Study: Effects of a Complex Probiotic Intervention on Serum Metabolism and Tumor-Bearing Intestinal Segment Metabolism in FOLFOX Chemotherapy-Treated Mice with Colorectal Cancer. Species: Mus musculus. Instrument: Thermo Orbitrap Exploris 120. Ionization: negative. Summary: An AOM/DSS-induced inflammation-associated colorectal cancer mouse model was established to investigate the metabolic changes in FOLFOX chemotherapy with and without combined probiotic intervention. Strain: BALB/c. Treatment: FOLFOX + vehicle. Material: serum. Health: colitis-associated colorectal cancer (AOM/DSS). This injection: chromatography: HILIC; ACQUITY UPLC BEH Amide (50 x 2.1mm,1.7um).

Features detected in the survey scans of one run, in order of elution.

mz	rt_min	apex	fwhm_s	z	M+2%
167.043	3.74	2.4e5	9	1	-
115.040	3.74	1.6e5	3	-	-
146.059	3.74	1.3e5	3	-	-
487.177	3.74	1.1e5	4	-	-
215.032	3.74	1.1e5	3	-	-
588.151	3.74	6.5e4	3	-	-
586.086	3.74	6.0e4	3	-	-
481.007	3.74	5.8e4	3	-	-
87.008	3.74	5.6e4	4	-	-
668.088	3.74	5.4e4	3	-	-
562.125	3.74	5.4e4	3	-	-
283.029	3.74	5.1e4	3	-	-
648.172	3.74	4.8e4	3	-	-
652.217	3.74	4.7e4	3	-	-
672.133	3.74	4.3e4	3	-	-
413.104	3.74	4.2e4	3	-	-
217.029	3.74	3.6e4	4	-	-
570.214	3.74	3.6e4	3	-	-
174.992	3.74	3.2e4	23	-	-
257.938	3.74	3.1e4	6	-	-
750.091	3.74	3.1e4	3	-	-
245.113	3.74	3.1e4	6	-	-
329.086	3.74	3.0e4	4	-	-
403.049	3.74	2.8e4	3	-	-
104.035	3.75	2.0e6	3	1	-
118.050	3.75	1.5e6	3	1	-
89.024	3.75	1.3e6	3	1	-
318.095	3.75	8.4e5	3	-	-
284.098	3.75	8.3e5	3	-	-
402.163	3.75	8.2e5	3	1	-
171.006	3.75	8.1e5	3	-	-
573.218	3.75	7.3e5	3	-	-
256.095	3.75	5.8e5	3	-	-
127.051	3.75	5.6e5	3	1	7
131.046	3.75	5.3e5	3	1	-
101.024	3.75	4.0e5	4	1	-
135.029	3.75	3.9e5	4	-	-
253.009	3.75	3.7e5	3	1	-
398.119	3.75	3.2e5	3	1	-
182.022	3.75	3.2e5	3	-	-
286.101	3.75	3.0e5	3	-	-
319.089	3.75	3.0e5	3	-	-
195.050	3.75	2.9e5	4	-	-
197.021	3.75	2.8e5	3	-	-
103.040	3.75	2.4e5	4	-	-
128.035	3.75	2.3e5	3	-	-
164.038	3.75	1.7e5	3	-	-
74.024	3.75	1.7e5	3	-	-
480.122	3.75	1.6e5	3	-	-
192.988	3.75	1.4e5	3	-	-
339.056	3.75	1.2e5	3	-	-
484.166	3.75	1.2e5	3	-	-
399.004	3.75	1.2e5	3	-	-
154.062	3.75	1.2e5	3	-	-
274.990	3.75	1.2e5	3	-	-
165.040	3.75	1.1e5	4	-	-
297.243	3.75	1.1e5	9	-	-
133.014	3.75	1.1e5	5	-	-
112.985	3.75	1.0e5	4	-	-
311.108	3.75	1.0e5	3	-	-
566.169	3.75	9.9e4	3	-	-
120.038	3.75	9.3e4	3	-	-
338.097	3.75	7.7e4	3	-	-
506.149	3.75	6.5e4	3	-	-
109.040	3.75	6.3e4	3	-	-
94.980	3.75	6.3e4	4	-	-
163.024	3.75	6.2e4	4	-	-
283.256	3.75	6.0e4	10	-	-
119.035	3.75	6.0e4	4	-	-
113.035	3.75	5.8e4	3	-	-
388.148	3.75	5.7e4	3	-	-
332.089	3.75	5.7e4	3	-	-
317.001	3.75	5.6e4	3	-	-
356.993	3.75	5.6e4	3	-	-
173.093	3.75	5.5e4	5	-	-
78.957	3.75	5.1e4	3	-	-
420.102	3.75	5.1e4	5	-	-
221.154	3.75	5.0e4	5	-	-
234.998	3.75	5.0e4	3	-	-
683.311	3.75	4.9e4	3	-	-
98.024	3.75	4.6e4	4	-	-
200.032	3.75	4.4e4	4	-	-
683.099	3.75	4.4e4	31	1	-
71.014	3.75	4.3e4	4	-	-
142.998	3.75	4.2e4	5	-	-
203.103	3.75	4.2e4	3	-	-
504.083	3.75	4.1e4	3	-	-
75.008	3.75	4.0e4	3	-	-
218.139	3.75	3.8e4	3	-	-
223.081	3.75	3.7e4	6	-	-
105.019	3.75	3.6e4	4	-	-
141.024	3.75	3.5e4	7	-	-
307.263	3.75	3.2e4	5	-	-
90.009	3.75	3.1e4	5	-	-
85.029	3.75	3.0e4	3	-	-
177.040	3.75	2.9e4	3	-	-
209.045	3.75	2.9e4	5	-	-
502.103	3.75	2.9e4	3	-	-
331.125	3.75	2.9e4	4	-	-
116.035	3.75	2.8e4	4	-	-
390.293	3.75	2.8e4	19	-	-
322.112	3.75	2.7e4	3	-	-
157.123	3.75	2.7e4	5	-	-
193.035	3.76	1.0e6	3	1	-
272.085	3.76	8.5e5	3	1	-
73.029	3.76	6.7e5	3	-	-
302.100	3.76	5.5e5	3	1	-
103.003	3.76	4.9e5	10	-	-
210.053	3.76	4.7e5	3	-	-
131.034	3.76	4.3e5	3	-	-
99.008	3.76	3.8e5	3	-	-
299.096	3.76	2.6e5	3	-	-
228.063	3.76	2.6e5	3	-	-
187.108	3.76	2.1e5	3	-	-
374.121	3.76	1.7e5	3	-	-
77.054	3.76	1.6e5	3	-	-
285.069	3.76	1.3e5	3	-	-
138.970	3.76	1.1e5	3	-	-
113.024	3.76	1.1e5	4	-	-
202.071	3.76	1.1e5	3	-	-
168.077	3.76	8.0e4	4	-	-
245.075	3.76	6.5e4	3	-	-
319.026	3.76	6.3e4	8	-	-
361.085	3.76	6.0e4	3	-	-
231.059	3.76	5.8e4	3	-	-
206.021	3.76	5.8e4	3	-	-
241.043	3.76	5.7e4	3	-	-
139.001	3.76	5.6e4	3	-	-
249.015	3.76	5.3e4	10	-	-
236.105	3.76	5.3e4	6	-	-
224.068	3.76	4.8e4	3	-	-
220.178	3.76	3.7e4	7	-	-
114.019	3.76	3.4e4	3	-	-
133.106	3.76	3.3e4	4	-	-
149.046	3.76	3.0e4	9	-	-
188.056	3.77	5.5e5	3	-	-
189.012	3.77	4.9e5	6	1	-
201.996	3.77	2.2e5	4	-	-
216.023	3.77	2.1e5	10	-	-
200.056	3.77	1.6e5	3	-	-
278.012	3.77	1.1e5	4	-	-
175.061	3.77	6.9e4	4	-	-
253.055	3.77	5.6e4	5	-	-
258.070	3.77	4.7e4	4	-	-
220.007	3.77	4.7e4	19	-	-
186.038	3.77	4.1e4	8	-	-
121.032	3.78	5.7e5	4	-	-
221.004	3.78	3.0e4	4	-	-
559.121	3.78	2.7e4	4	-	-
142.051	3.79	6.9e4	6	-	-
330.031	3.79	3.3e4	27	-	-
214.048	3.81	6.6e5	3	-	-
246.098	3.81	8.7e4	3	-	-
425.122	3.81	5.9e4	25	-	-
299.025	3.81	4.2e4	3	-	-
296.051	3.81	3.7e4	2	-	-
174.040	3.82	7.4e5	2	1	-
143.035	3.82	1.4e5	3	-	-
246.022	3.82	8.9e4	3	-	-
99.045	3.82	4.6e4	3	-	-
253.048	3.82	4.1e4	3	-	-
404.104	3.83	1.7e5	6	1	-
131.082	3.83	1.1e5	8	-	-
256.091	3.83	5.0e4	9	-	-
342.139	3.83	4.0e4	7	-	-
174.088	3.85	3.5e5	7	1	-
104.035	3.85	1.9e5	11	-	-
205.071	3.85	1.3e5	3	-	-
156.030	3.85	6.4e4	3	-	-
401.129	3.85	4.1e4	2	-	-
147.029	3.86	1.4e5	6	-	-
259.065	3.86	1.3e5	7	1	12
146.046	3.87	8.5e5	4	1	-
152.059	3.87	6.9e5	4	-	-
231.023	3.87	1.6e5	4	-	-
237.037	3.87	1.2e5	4	-	-
237.083	3.87	7.3e4	6	-	-
173.056	3.87	7.3e4	4	-	-
674.814	3.87	6.4e4	3	2	-
250.030	3.87	5.6e4	5	-	-
365.058	3.87	4.5e4	3	-	-
256.044	3.87	4.2e4	6	-	-
168.027	3.87	3.9e4	4	-	-
343.076	3.87	3.5e4	3	-	-
321.094	3.87	3.3e4	3	-	-
243.062	3.87	2.9e4	2	-	-
416.178	3.88	8.9e4	3	-	-
359.043	3.88	3.2e4	3	-	-
332.033	3.88	3.1e4	6	-	-
288.119	3.90	9.7e4	5	1	-
352.996	3.92	1.0e5	2	-	-
354.993	3.92	5.8e4	2	-	-
503.210	3.94	2.9e4	2	-	-
300.085	3.95	1.7e5	2	-	-
322.066	3.95	3.1e4	2	-	-
147.963	3.95	2.7e4	19	-	-
133.014	3.96	1.5e5	3	-	-
148.970	3.99	5.0e4	19	-	-
146.958	3.99	2.9e4	18	-	-
239.114	4.01	2.1e5	3	1	-
